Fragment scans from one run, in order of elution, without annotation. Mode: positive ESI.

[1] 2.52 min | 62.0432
62.043[100.0]
54.272[1.8]

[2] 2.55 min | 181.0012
181.001[100.0]
171.017[53.2]
153.006[21.8]
105.003[4.2]
162.990[3.7]
138.066[2.2]
84.960[1.8]
73.028[1.7]

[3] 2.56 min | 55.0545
55.054[100.0]
53.039[35.8]
53.003[13.8]
53.014[1.8]

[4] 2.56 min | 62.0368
62.043[100.0]
62.037[52.1]
62.032[24.0]

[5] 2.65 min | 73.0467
55.054[100.0]
56.058[46.2]
58.061[8.1]
53.039[4.7]

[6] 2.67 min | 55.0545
55.054[100.0]
53.039[32.0]
53.003[13.9]
51.023[1.7]

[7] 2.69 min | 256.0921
110.071[100.0]
256.094[73.2]
156.077[62.4]
210.087[54.2]
238.081[27.4]
192.077[7.9]
210.123[4.5]
101.023[3.7]
167.016[3.3]
88.039[3.2]
220.070[3.0]

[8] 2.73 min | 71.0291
59.521[100.0]
71.029[96.7]
68.526[65.2]
58.998[19.3]
60.022[10.7]
50.516[6.9]
69.027[6.3]
62.024[4.9]

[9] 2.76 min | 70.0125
56.965[100.0]
67.510[28.9]
58.505[3.2]

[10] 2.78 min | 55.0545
55.054[100.0]
53.039[36.1]
53.002[14.4]
51.023[1.8]

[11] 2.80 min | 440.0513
169.035[100.0]
393.019[30.5]
290.053[17.5]
375.009[17.5]
308.065[8.6]
409.065[6.4]
97.113[6.4]
203.937[6.4]
81.999[5.6]

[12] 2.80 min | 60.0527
60.045[100.0]
60.053[27.3]
60.081[21.5]
59.961[0.6]

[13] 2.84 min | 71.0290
59.521[100.0]
71.029[88.5]
68.526[64.3]
58.998[17.0]
69.027[10.7]
60.022[10.4]
50.516[7.5]
54.034[3.5]
53.998[3.4]
59.999[3.2]

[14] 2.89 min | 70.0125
56.965[100.0]
67.510[24.8]
58.505[6.5]

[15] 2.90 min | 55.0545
55.054[100.0]
53.039[34.5]
53.002[14.7]
51.023[1.3]

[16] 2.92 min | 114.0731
72.937[100.0]
90.948[65.7]
91.057[22.8]
108.958[16.0]
73.047[5.4]
72.081[4.5]
68.049[4.5]

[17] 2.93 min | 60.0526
60.045[100.0]
60.053[32.3]
60.081[28.6]
59.961[0.5]

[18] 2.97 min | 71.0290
59.521[100.0]
71.029[82.1]
68.526[62.2]
58.998[17.0]
60.022[11.6]
69.027[6.8]
50.516[3.9]

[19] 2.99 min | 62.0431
62.043[100.0]
59.521[54.8]
58.998[13.0]
60.022[4.2]
56.005[2.2]
59.585[2.1]

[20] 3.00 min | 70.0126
56.965[100.0]
67.510[28.0]
58.505[5.2]

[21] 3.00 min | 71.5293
59.521[100.0]
55.054[79.8]
68.526[52.0]
57.057[23.2]
60.520[19.0]
60.022[15.9]
58.998[14.1]
71.530[13.9]
69.525[10.6]
69.027[10.1]
50.516[6.7]
53.039[4.1]
56.050[4.1]
60.995[3.8]
54.034[3.5]
59.999[3.2]

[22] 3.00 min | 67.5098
56.965[100.0]
65.039[9.0]
67.510[5.7]
51.064[3.8]
52.539[3.5]
51.636[3.4]

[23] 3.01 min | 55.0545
55.054[100.0]
53.039[37.7]
53.002[14.9]
51.023[2.1]

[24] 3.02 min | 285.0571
285.056[100.0]
241.066[67.6]
259.078[28.6]
213.071[21.7]
231.082[11.6]
159.061[7.6]
223.055[6.6]
141.051[5.3]
267.046[2.8]
142.035[2.5]
241.091[2.5]
153.050[2.3]
239.051[2.2]
196.044[2.2]
171.061[2.1]

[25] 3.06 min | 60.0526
60.045[100.0]
60.053[37.1]
60.081[28.9]
59.961[0.5]

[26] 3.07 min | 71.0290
59.521[100.0]
71.029[90.7]
68.526[62.9]
58.998[17.3]
60.022[11.1]
69.027[7.0]
50.516[5.4]
54.034[3.0]

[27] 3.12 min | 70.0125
56.965[100.0]
67.510[28.7]
58.505[5.2]

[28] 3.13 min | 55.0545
55.054[100.0]
53.039[36.5]
53.002[14.3]
51.023[1.7]

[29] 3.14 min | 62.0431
62.043[100.0]
59.521[34.4]
58.998[9.1]

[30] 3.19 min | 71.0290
59.521[100.0]
71.029[97.2]
68.526[64.7]
58.998[20.9]
60.022[8.8]
69.027[8.4]
54.034[5.0]
53.003[4.5]
50.516[4.2]
53.039[3.3]

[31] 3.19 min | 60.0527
60.045[100.0]
60.053[38.5]
60.081[30.8]

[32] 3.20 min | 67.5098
56.965[100.0]
65.039[10.7]
67.510[10.1]
62.499[5.1]
63.794[4.8]
53.429[4.4]

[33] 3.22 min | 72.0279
55.055[100.0]
57.058[30.9]
60.520[11.6]
72.028[7.1]
69.525[7.0]
56.050[4.7]
69.027[3.6]
60.022[3.6]

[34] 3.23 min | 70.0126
56.965[100.0]
67.510[30.3]
58.505[4.8]

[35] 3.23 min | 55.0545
55.055[100.0]
53.039[34.1]
53.003[15.4]
51.023[1.7]

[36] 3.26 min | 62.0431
62.043[100.0]
59.521[22.1]
58.998[7.4]
58.926[2.1]

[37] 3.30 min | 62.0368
62.037[100.0]
59.521[36.6]
58.998[9.1]

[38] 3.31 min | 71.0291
59.521[100.0]
71.029[82.0]
68.526[56.2]
58.998[15.0]
60.022[13.2]
54.034[5.8]
50.516[3.8]
69.027[3.8]
53.003[3.6]
55.935[3.5]
56.965[3.5]

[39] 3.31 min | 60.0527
60.053[100.0]
54.006[1.2]

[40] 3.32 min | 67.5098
56.965[100.0]
65.039[12.7]
67.510[7.7]
59.203[4.3]
53.241[4.1]

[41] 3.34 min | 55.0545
55.055[100.0]
53.039[33.1]
53.003[16.1]
51.023[1.9]

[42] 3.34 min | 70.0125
56.965[100.0]
67.510[27.4]

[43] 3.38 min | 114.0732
72.937[100.0]
90.948[63.0]
91.057[19.3]
108.958[17.4]
73.047[4.7]
72.081[3.7]
86.060[3.1]

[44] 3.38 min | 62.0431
62.043[100.0]
59.521[27.0]
58.998[6.6]
59.049[2.5]

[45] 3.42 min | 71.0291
59.521[100.0]
71.029[77.0]
68.526[75.3]
58.998[20.3]
60.022[8.7]
69.027[7.8]
53.003[5.6]
50.516[5.1]
54.034[4.8]
56.965[4.8]

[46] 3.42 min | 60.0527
60.045[100.0]
60.053[54.1]
60.081[36.1]
59.961[0.8]

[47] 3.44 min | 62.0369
62.037[100.0]
59.521[27.3]
56.278[4.3]
55.117[3.8]

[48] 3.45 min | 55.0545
55.055[100.0]
53.039[33.4]
53.003[15.0]
51.023[1.2]

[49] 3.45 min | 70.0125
56.965[100.0]
67.510[26.3]

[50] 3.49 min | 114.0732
72.937[100.0]
90.948[65.9]
91.057[22.2]
108.958[16.8]
73.047[5.4]
72.081[3.8]

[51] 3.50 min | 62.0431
62.043[100.0]
59.521[12.5]
58.998[3.9]

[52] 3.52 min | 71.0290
59.521[100.0]
71.029[81.2]
68.526[66.0]
58.998[18.2]
69.027[7.2]
54.034[7.1]
60.022[5.9]
53.002[5.3]
50.516[4.6]
53.039[4.6]
56.965[4.4]
55.935[4.3]
65.521[4.1]

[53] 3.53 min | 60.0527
60.045[100.0]
60.053[54.3]
60.081[37.2]
59.961[0.6]

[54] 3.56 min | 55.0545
55.055[100.0]
53.039[34.7]
53.002[15.9]
51.023[1.5]

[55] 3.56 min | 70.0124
56.965[100.0]
67.510[23.7]
58.505[3.7]

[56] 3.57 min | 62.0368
62.037[100.0]
59.521[16.8]
60.211[4.0]
57.812[3.5]

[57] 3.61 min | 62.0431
62.043[100.0]
59.521[17.7]
55.740[2.6]

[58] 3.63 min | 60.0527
60.045[100.0]
60.053[64.6]
60.081[41.9]

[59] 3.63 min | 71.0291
59.521[100.0]
71.029[99.8]
68.526[72.2]
58.998[20.6]
53.003[12.3]
60.022[9.8]
69.027[9.3]
55.935[8.4]
54.034[6.8]
50.516[6.1]
62.024[5.8]
53.039[4.8]
56.965[4.6]
58.551[3.2]

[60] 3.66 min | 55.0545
55.055[100.0]
53.039[34.2]
53.002[14.8]
51.023[1.7]

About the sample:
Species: Homo sapiens
Method: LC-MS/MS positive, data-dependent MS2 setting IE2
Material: meconium
Dataset: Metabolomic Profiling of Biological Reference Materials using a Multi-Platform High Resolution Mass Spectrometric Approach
